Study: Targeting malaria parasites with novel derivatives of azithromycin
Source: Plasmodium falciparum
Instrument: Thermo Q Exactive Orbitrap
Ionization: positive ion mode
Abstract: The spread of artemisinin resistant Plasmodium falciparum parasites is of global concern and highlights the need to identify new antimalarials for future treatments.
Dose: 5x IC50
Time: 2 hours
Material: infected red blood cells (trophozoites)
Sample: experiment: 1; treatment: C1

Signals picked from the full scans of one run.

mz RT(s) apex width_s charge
256.059 670 1.3e5 42 -
212.033 670 1.0e5 30 -
537.788 670 1.0e5 10 2
212.112 670 6.0e4 15 -
612.836 670 5.6e4 13 -
497.337 670 5.2e4 13 -
188.032 670 4.6e4 11 -
104.053 670 3.7e4 8 -
418.172 670 3.7e4 11 -
164.092 671 8.4e4 16 -
466.844 671 7.5e4 12 -
166.975 671 6.1e4 29 -
1074.736 671 6.1e4 12 -
212.068 671 4.7e4 10 -
251.164 671 4.6e4 6 -
581.837 671 4.4e4 6 -
133.032 672 1.5e5 14 -
128.070 672 1.2e5 19 -
906.774 672 9.4e4 30 -
363.300 672 8.6e4 51 -
317.171 672 7.6e4 36 -
355.172 672 4.7e4 15 -
329.005 672 4.4e4 17 -
319.903 672 2.8e4 27 -
438.714 673 7.8e4 20 -
885.292 673 5.4e4 21 -
132.065 673 4.7e4 5 -
621.856 674 1.6e5 132 -
937.774 674 9.7e4 39 -
537.874 674 9.6e4 11 -
1125.745 674 5.8e4 6 -
706.339 674 4.4e4 10 -
188.071 675 1.1e5 12 -
517.866 675 5.3e4 11 -
343.233 675 5.2e4 7 -
1011.764 675 4.9e4 9 -
698.787 675 4.2e4 10 -
236.922 675 4.2e4 9 -
682.518 675 4.0e4 8 -
123.055 675 3.8e4 6 -
